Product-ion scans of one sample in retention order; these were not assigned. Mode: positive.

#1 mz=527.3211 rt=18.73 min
518.4752 2
516.0071 2
510.9764 2
510.3375 100
509.4695 37
508.7167 7
507.6777 1
491.2344 3
484.3822 6
472.2029 2
471.3789 3
470.3451 2
469.3582 4
467.3341 7
455.4088 2
454.1725 53
452.8337 4
446.0600 2
443.2570 3
442.2156 3
398.1877 59
396.9035 2
389.3339 1
388.2507 1
381.3887 1
345.0805 1
342.3351 5
341.6991 2
340.3094 2
327.3018 2
289.1638 2
281.2993 2
276.0845 2
191.0885 67
149.0687 4
135.0249 7

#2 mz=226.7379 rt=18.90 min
210.1894 14
209.1869 100
208.1799 3
192.0974 7
191.1632 45
171.1222 1
170.1670 3
167.1432 2
156.1705 3
151.1806 1
149.1392 1
142.0748 3
135.0556 4
128.0725 3
125.1365 2
123.1242 1
121.0744 2
114.0074 2
111.0931 3
95.1175 2
81.0991 1

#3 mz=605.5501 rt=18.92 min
605.5463 100
588.5369 9
587.4291 36
586.5371 2
575.2917 1
570.7126 2
547.4217 5
546.4805 4
545.3667 6
531.5997 8
526.3826 2
520.3290 6
456.4000 2
442.2979 4
419.2919 2
418.3568 3
379.1568 4
378.2388 4
377.3830 2
341.2418 2
323.2806 3
321.3604 8
307.0345 1
268.2596 2
267.2297 8
266.1162 2
265.1954 26
249.2617 3
247.2156 5
220.1343 1
207.1187 2
183.9670 2
153.0995 1
151.1443 2
137.0614 1
135.0165 2

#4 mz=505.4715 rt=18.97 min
446.2741 100
432.2392 26
404.9148 17
384.2914 20
376.1779 32
364.2920 25
312.2570 25
175.1310 24
174.1279 30
156.0175 18
125.0005 22

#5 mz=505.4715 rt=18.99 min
497.1274 9
489.2415 5
488.3244 98
487.4040 89
470.3848 7
469.4128 6
463.3353 4
462.4607 9
461.4377 5
459.5369 6
448.2484 4
447.3133 22
446.3882 56
445.4182 20
443.5312 7
433.2858 8
424.4043 10
421.1315 4
417.4244 7
407.3707 3
391.9765 13
391.1771 9
367.3168 4
364.3473 28
363.2668 4
312.2128 5
285.2132 4
279.0003 5
278.1846 100
277.1668 4
261.2527 22
243.2429 11
228.2517 9
225.1232 8
177.0869 4
174.0579 6

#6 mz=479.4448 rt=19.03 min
463.5405 3
462.4277 11
461.4050 55
451.0367 3
447.3817 4
443.3793 4
437.3940 2
435.7262 4
423.3576 3
422.3205 4
421.3450 18
420.3202 100
419.4075 55
418.7708 4
405.3766 4
393.3561 3
391.4568 10
379.4462 3
367.3069 7
353.2154 2
347.3993 5
273.0968 8
252.2871 47
251.1967 83
250.2047 51
195.1083 3
163.0313 2
151.1021 4

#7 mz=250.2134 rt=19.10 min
235.2885 30
233.0611 88
227.2484 23
222.1130 30
209.1003 22
208.0905 30
207.1204 26
205.0419 18
194.0369 56
193.1728 60
192.1620 59
190.1326 34
189.1332 18
180.1592 100
178.1380 16
176.1874 89
175.2174 27
166.0345 26
164.1902 31
162.1591 31
161.1207 56
151.1087 34
149.1655 32
139.0773 28
138.1390 60
137.0665 68
136.0450 65
135.0056 51
125.0088 34
124.1001 22
123.0952 40
113.1482 35
105.0748 17
95.0827 45
83.0745 56
81.1009 60

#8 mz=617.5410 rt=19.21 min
602.5901 2
601.6697 4
600.3781 4
599.5362 2
545.5801 2
506.4730 1
505.4624 47
504.4805 100
503.4699 46
502.4957 8
478.4224 17
477.4438 23
476.4660 13
475.5481 2
463.4701 4
462.4605 8
461.5553 7
391.3717 1
365.3494 2
364.3763 3
225.9927 3
141.0396 2
140.0375 3

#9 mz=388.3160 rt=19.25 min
378.8511 2
374.3495 11
372.2994 5
371.3028 100
370.3846 35
361.2195 2
356.4154 2
354.4247 2
352.3602 5
346.4224 4
345.0440 7
333.7476 2
332.3824 10
331.3438 4
329.3339 5
328.2732 8
327.2698 4
323.0379 3
317.3296 5
315.2822 2
314.2299 2
311.3076 5
304.1915 4
301.2961 5
290.2089 2
288.3351 2
276.0991 4
275.2622 4
273.2623 5
269.2589 8
264.1670 3
243.2068 2
235.2408 13
164.1780 2
160.2090 3
135.9528 2

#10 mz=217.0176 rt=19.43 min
200.1469 13
199.0956 52
198.1051 3
194.0345 1
189.2171 18
187.2336 1
181.0616 3
175.9561 47
175.1019 17
173.1079 63
171.0611 9
161.0557 35
160.1311 8
159.1947 5
157.9772 5
156.9920 100
156.0800 10
155.0632 49
149.9821 5
149.0740 4
147.0591 16
140.9784 2
135.0982 7
133.0302 18
131.0768 2
129.1428 6
125.0504 3
124.1407 3
121.0537 17
119.0287 9
115.0270 10
111.0781 10
109.0572 1
105.0298 3
96.9175 3
95.0476 5

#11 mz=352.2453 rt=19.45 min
336.0255 3
335.2679 83
334.3040 100
333.3288 4
324.2234 6
317.3217 12
316.2299 9
311.1742 2
310.2277 9
306.3118 7
299.2663 4
296.2913 4
294.2896 5
293.2016 12
292.2339 8
291.3119 5
282.3279 3
276.1349 2
270.3314 11
265.0588 2
252.1652 3
251.0052 3
233.2302 2
221.0838 3
210.1212 2
196.1714 2
194.2095 9
193.1277 3
192.1027 3
179.1454 2
165.1153 6
163.9824 4
151.0600 3
130.8977 2
123.1273 3
109.0602 2

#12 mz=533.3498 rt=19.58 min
524.8791 52
516.5494 34
515.3604 100
503.3628 5
501.2332 5
497.4209 9
489.2852 9
488.4027 35
487.2380 41
477.3791 40
475.3982 35
474.3870 12
473.3569 45
472.4344 14
459.4090 12
457.4176 9
455.4540 9
451.1056 33
448.2711 8
432.8610 5
431.1802 8
421.2972 12
413.3102 10
392.3494 17
385.2669 5
339.2739 6
329.3329 11
328.3315 5
313.2017 8
305.2195 6
260.1617 9
237.7793 7
216.9407 7
211.1250 8
207.0953 6
197.0241 6

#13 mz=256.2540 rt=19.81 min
239.1986 29
238.2087 100
221.2081 16
220.2008 58
219.2501 4
199.1549 3
185.2110 2
171.1569 3
168.1629 2
164.1017 3
163.1256 2
157.0698 2
156.0933 2
154.1547 2
150.1035 4
149.0875 2
143.0923 2
142.0754 2
140.1278 2
138.0650 2
137.1039 2
136.1059 2
135.0533 2
129.0350 2
128.0468 2
124.1543 2
123.1496 2
115.1367 2
114.0211 3
111.1458 1
110.0589 2
109.0556 1
100.0080 1
97.1231 1
96.1337 1
95.0744 2

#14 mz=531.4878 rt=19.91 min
514.4274 14
513.3548 20
496.3389 3
495.4045 2
487.4647 2
486.1324 2
485.0765 11
476.1268 2
475.2574 3
474.2775 2
473.3871 3
472.3517 2
471.2643 4
470.3508 1
457.3056 2
454.8657 2
450.9586 2
450.2219 1
449.0993 5
403.7450 3
390.2792 100
389.3706 12
388.2927 2
383.3558 3
354.8905 2
353.1738 1
325.3380 1
278.8958 2
278.1779 73
277.1341 2
261.0992 16
254.1880 44
243.1397 6
237.2332 3
219.2404 1
182.0405 2

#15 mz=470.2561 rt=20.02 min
362.1262 12
298.0113 12
284.2892 11
272.0327 11
265.9662 11
253.1539 10
217.0184 100
202.2100 12
116.8425 10

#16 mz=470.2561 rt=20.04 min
453.4321 15
452.4670 19
451.6575 7
435.3486 2
434.4572 2
429.1881 2
427.4808 1
425.4314 2
424.5192 1
423.7018 2
413.2628 1
412.2341 2
411.2122 1
410.2775 4
393.4203 1
392.3639 1
389.3633 1
385.1827 2
382.3812 1
381.0250 1
371.2098 1
363.1612 1
340.2597 1
338.2639 1
321.1487 1
316.3129 1
310.0274 2
303.2215 1
277.1722 3
276.2490 11
269.2940 2
253.1839 1
217.8318 2
216.9924 100
195.2336 1
188.0900 1

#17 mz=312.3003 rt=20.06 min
295.3083 12
294.2508 48
284.2860 100
277.3046 4
276.2290 19
271.1535 2
270.1435 5
268.2914 5
267.3225 7
257.1060 4
256.1244 3
254.1732 2
253.2107 4
252.2608 4
239.2672 3
238.2504 3
228.1951 5
214.1949 2
212.2180 3
209.0880 2
206.1765 2
199.9740 3
192.2052 4
186.0027 5
171.9966 8
167.8058 3
166.1269 4
165.1776 2
152.1321 9
151.0573 6
137.0565 3
135.0079 2
123.0890 4
110.1123 2
109.0974 4
95.0965 4

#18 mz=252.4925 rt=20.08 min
236.1730 13
235.1602 100
234.2674 17
218.2173 2
217.2498 33
211.0164 13
207.1667 4
196.1801 8
195.0706 10
194.1176 4
193.0760 14
192.2004 3
189.1516 3
182.1574 2
181.1398 2
179.1193 4
178.1943 2
177.1136 2
168.1764 2
165.1211 3
156.1447 2
155.2043 2
151.1635 9
147.1340 2
138.1189 6
137.1764 6
135.1620 5
128.1606 2
127.1087 2
123.0634 6
121.1340 3
114.1519 1
110.1310 2
109.0663 5
95.0439 2
59.0387 5

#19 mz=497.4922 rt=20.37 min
480.4466 29
479.4002 100
465.3828 4
461.5312 5
442.3873 7
441.3177 22
439.3782 3
438.2963 3
437.3927 17
423.4059 10
415.2544 2
413.2643 3
409.4710 8
393.4255 2
383.3173 2
365.2750 3
364.1518 3
351.4091 3
337.3344 2
323.2311 2
315.2537 3
309.2396 3
297.1754 3
295.2194 2
269.3139 5
267.2741 3
256.2635 49
255.2137 96
254.2333 46
244.2310 27
243.2914 49
242.2573 22
239.2287 3
184.9709 2
184.1194 14
104.1353 4

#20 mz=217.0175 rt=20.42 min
200.1171 2
199.1803 75
198.1948 2
193.9883 5
189.1296 5
187.1402 5
182.2055 2
176.0312 21
175.1599 20
174.1468 3
173.0605 74
171.0702 10
161.1245 9
159.0875 3
158.1974 8
157.0352 100
156.1626 2
155.0687 50
149.1170 1
147.1582 9
133.1432 4
128.9620 2
128.0762 2
119.0212 2
115.0335 5
114.0868 1
111.0327 6
109.0719 2
107.0789 3
105.0607 1
99.0754 1
89.0634 1
83.0858 1
70.0392 1
60.0805 1

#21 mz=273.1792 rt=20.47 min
256.1834 25
255.3019 100
245.3016 12
232.0763 4
231.1746 22
229.2571 6
227.0919 8
217.1797 33
215.0293 11
213.2281 8
203.1909 41
199.1286 7
195.1959 8
191.1614 19
189.0925 34
187.1303 5
185.1804 27
177.0976 13
175.0751 4
173.1987 10
168.0791 4
164.0742 4
163.0380 8
161.1370 14
159.1716 16
151.1331 12
149.1550 32
147.0832 4
145.0974 6
137.1192 7
135.0884 51
133.1062 3
125.1020 6
124.0566 6
123.1233 5
121.1156 3

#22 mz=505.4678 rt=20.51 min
489.3156 1
488.3871 25
487.3698 16
469.4462 2
462.4352 2
461.4189 1
449.3566 3
448.4786 1
447.2892 2
446.3341 4
445.4582 7
431.4561 2
421.2881 3
376.9602 1
375.2698 2
359.2187 1
305.2821 1
299.1367 1
264.9819 2
264.1833 100
199.1006 1
184.1017 3

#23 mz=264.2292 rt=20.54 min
247.1848 8
246.2329 67
245.1963 100
236.2289 4
222.1479 7
208.2303 15
205.2039 5
203.2293 4
194.1136 36
190.1246 8
189.1790 13
180.1630 12
179.0984 6
177.1695 5
176.0430 6
175.1025 5
166.1007 14
165.0741 14
163.0545 13
161.1832 12
152.1599 8
151.1047 8
150.0923 5
148.9828 26
147.0375 4
138.1036 5
137.1805 7
136.0031 5
135.0424 44
125.0289 4
123.1671 16
120.9888 10
109.1204 9
95.1081 4
83.0886 4
81.0677 9

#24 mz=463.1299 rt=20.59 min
426.8766 43
424.4859 41
405.3489 44
398.1509 37
391.0847 42
293.1546 39
285.9595 34
267.9427 42
237.8292 35
219.1943 36
193.0139 100
154.1887 42
128.9539 47
109.1013 52

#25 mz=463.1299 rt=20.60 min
446.2023 44
445.3518 100
444.3448 18
433.3965 4
431.3282 5
427.3329 7
420.3003 7
419.3045 6
417.3322 5
407.1286 5
405.3423 12
404.2065 5
403.3311 21
402.6925 8
391.2624 4
389.4384 5
381.3514 4
377.8114 4
375.3287 4
361.1449 4
355.3375 3
343.2237 3
341.2332 6
333.3176 5
321.2910 3
308.3293 4
307.2248 3
306.1948 3
305.1895 7
297.0579 6
265.1165 3
257.1352 3
255.1982 8
209.9354 4
192.9887 6
151.1592 4

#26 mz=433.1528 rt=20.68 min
416.4578 7
415.4556 2
398.3844 2
377.1223 100
336.0808 1
335.2298 81
334.2371 2
321.0567 29
279.1286 30
271.2201 10
244.9973 8
243.2889 1
227.0807 2
223.0261 8
215.1081 11
213.1743 1
193.0328 1
187.1578 1
171.0990 2
159.0565 3
147.1468 1

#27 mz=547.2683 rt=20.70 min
538.3242 3
530.4534 32
529.4583 45
528.7812 21
511.3345 5
502.5127 3
501.3650 3
491.2133 100
490.2125 15
489.1884 17
487.4633 15
486.3606 2
485.3947 5
482.3023 2
471.4418 4
465.2615 4
462.3524 5
459.3512 5
453.3292 2
444.5252 3
426.0493 3
407.2468 2
388.9841 2
387.3259 3
359.0701 3
353.3429 2
351.3185 2
345.3105 3
318.2140 3
314.0550 3
311.2480 2
306.1311 4
305.1572 4
270.2805 2
267.2614 2
221.0171 8

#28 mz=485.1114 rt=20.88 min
468.3495 13
467.3619 28
466.3863 8
456.3934 2
450.4643 2
449.2004 3
442.2513 3
441.1508 3
439.4957 2
429.3515 3
428.3162 2
427.1052 6
425.3559 7
424.3868 6
410.3477 3
402.2526 2
400.4378 2
393.2998 1
365.1941 1
363.2629 1
362.1980 2
361.1733 1
359.3547 4
358.0135 1
353.3440 2
352.1631 1
351.2050 5
296.2722 2
295.2434 2
293.3331 3
291.3305 2
244.3018 24
243.2240 100
242.2055 74
177.1208 2
132.9876 7

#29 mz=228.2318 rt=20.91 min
225.1619 3
212.1071 3
211.1491 100
210.1637 99
196.1099 2
193.2170 43
192.2407 28
186.1818 16
182.1177 22
175.1626 24
174.1228 3
169.1757 10
168.1655 22
158.1621 12
157.0939 2
156.1341 2
153.1020 4
151.1803 2
139.1674 2
136.0372 3
130.0793 12
128.1133 26
126.0874 15
122.1327 2
121.1318 4
116.1424 19
114.9745 5
114.1420 3
112.1539 6
111.1474 3
110.1145 4
102.0925 46
97.0479 16
88.0457 57
71.0934 2
60.0407 2

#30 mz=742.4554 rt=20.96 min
732.1221 14
725.5410 79
724.5165 100
715.8458 17
714.2005 12
713.0176 21
706.9817 33
699.4922 25
688.4312 26
686.9136 13
685.1423 17
684.5223 59
683.5125 81
682.3998 71
676.4755 19
671.5183 17
668.8014 28
664.6395 16
663.1062 18
660.5699 16
658.0004 38
657.1559 19
627.8380 16
615.9364 12
611.7652 18
603.1394 13
601.9172 26
582.4390 21
530.5303 12
527.6733 14
516.6164 17
502.4343 26
501.3095 14
489.3337 94
444.0106 22
377.2719 34

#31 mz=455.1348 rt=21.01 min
447.0030 18
438.4013 21
437.3671 100
436.4074 9
420.5088 8
419.2977 10
414.2793 4
413.2203 7
412.1079 5
411.1884 5
409.3508 6
399.2759 13
397.3268 17
396.6512 5
395.4317 14
391.3197 7
381.3242 5
375.2816 27
373.4518 5
367.2869 7
365.1736 5
339.3393 4
323.2138 6
315.2134 6
311.2381 6
297.2821 9
295.1875 4
291.1922 4
273.1714 6
269.2106 4
267.1870 6
248.9627 5
245.2085 4
223.1216 4
219.1397 5
213.1293 12

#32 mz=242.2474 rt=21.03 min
240.3028 4
225.1954 11
224.1888 36
207.1498 8
206.2598 2
205.1885 22
196.1393 3
191.2471 3
186.1648 25
184.1772 15
168.1177 19
167.1083 5
164.9415 7
163.1002 9
158.1788 13
157.1439 6
149.1720 8
144.0645 2
136.1042 9
135.0490 12
130.0515 18
128.0328 13
116.1425 46
109.0513 5
102.0636 78
100.1197 9
88.0817 100
86.1012 2
85.0979 2
83.0577 17
81.1007 3
74.1054 3
70.9422 11
67.0922 4
58.9015 3
57.9683 4

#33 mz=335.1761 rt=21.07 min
318.1865 3
317.2547 46
307.3671 3
299.3416 7
293.1872 2
291.2984 2
290.1583 2
289.2538 5
281.2310 5
279.1122 100
277.1812 14
275.2248 4
271.2965 29
265.2227 3
253.2053 3
249.2697 3
243.1474 45
235.2338 4
233.2529 5
223.0110 21
221.1957 4
215.0923 9
213.1553 7
207.0862 5
205.0849 5
203.1714 3
197.1328 3
195.0515 4
193.1247 3
191.2300 4
179.1930 5
149.1218 4
137.1123 2
135.0955 3
123.0914 4
95.0230 3

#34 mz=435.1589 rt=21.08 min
435.1597 100
417.3545 1
379.0967 7
378.0952 11
377.0921 3
323.0338 2
322.0327 6
321.0295 3
281.1204 1
280.1180 3
279.1151 1
247.0021 4
246.0015 5
244.9978 10
226.9882 1
224.0555 2
223.0537 1
216.1466 2
190.1670 1
184.0739 5
171.1502 1
163.0165 1
162.1360 1
148.1205 4
147.1173 4
125.0000 4

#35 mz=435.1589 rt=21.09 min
418.3733 12
417.4222 49
403.6505 3
399.3795 7
379.1507 100
378.0862 82
377.2340 24
375.2528 7
337.1754 54
336.2887 4
335.2499 17
323.0084 24
322.0361 21
321.0489 20
281.0813 20
280.0688 20
279.0335 9
273.2053 6
271.2050 5
246.9369 5
246.0124 3
244.9350 11
225.0507 3
224.0928 5
223.0931 6
217.0877 6
216.0644 6
215.0150 6
199.1965 4
184.0456 4
182.0357 3
171.1113 8
169.1143 5
159.0501 3
154.1594 4
124.9776 3

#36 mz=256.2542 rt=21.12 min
239.2375 100
238.2288 25
221.2344 54
219.2069 5
200.1425 3
199.2135 1
196.1419 2
185.2094 1
182.1523 1
172.2089 1
171.1209 2
165.2052 2
164.0999 2
158.1078 2
157.1633 2
154.1672 1
151.0434 2
150.1371 3
144.0733 1
143.1170 2
139.1629 1
138.0293 2
137.1393 2
136.0716 2
130.0631 1
129.1381 2
125.1527 1
124.1460 2
123.0754 1
122.0639 1
115.1166 2
114.0649 1
112.0780 1
111.0664 1
110.1001 1
97.1254 2

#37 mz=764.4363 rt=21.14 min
747.6600 2
746.5246 4
708.3668 3
706.3642 2
704.5450 2
678.9304 2
666.5738 3
663.5816 1
605.6372 2
579.6337 10
565.7387 1
511.2371 100
509.7723 2
507.3134 1
505.3054 1
455.1408 32
276.2425 14

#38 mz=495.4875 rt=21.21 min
478.4768 9
477.3585 12
441.3137 1
440.3001 1
439.2447 5
437.3178 2
435.3664 5
433.3820 1
423.4505 1
421.3559 2
413.1153 2
407.4603 1
405.4095 1
363.2915 2
289.0677 8
254.1955 100
242.1755 37
237.2169 2
219.1290 1
195.0812 2
184.0047 2
146.9957 1

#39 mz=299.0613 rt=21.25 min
271.2115 52
243.9117 51
229.2337 50
218.0142 61
111.1157 63
95.0854 100

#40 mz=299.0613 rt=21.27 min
283.0572 100
282.1703 26
281.2311 93
280.2383 7
267.2667 4
264.3308 7
263.2438 6
257.1534 18
253.2371 15
243.2024 5
241.1356 5
239.1773 13
237.2301 2
227.0801 2
225.1269 3
221.1670 8
217.2014 6
211.2231 9
201.0639 10
199.0023 13
195.1801 2
189.1064 2
187.1211 5
186.1336 4
185.1158 4
183.1352 2
177.1391 3
175.1665 2
155.0541 3
139.1014 3
137.0294 2
125.0670 2
111.1057 2
109.0660 3
101.0910 3
95.0678 3

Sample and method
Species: Homo sapiens
Instrument: LTQ Orbitrap Velos
Sample: treatment: MERS-CoV delta16 mutant infection; time: 12 hours; method: lipidomics, positive mode; material: Calu-3 2B4 cells
Project: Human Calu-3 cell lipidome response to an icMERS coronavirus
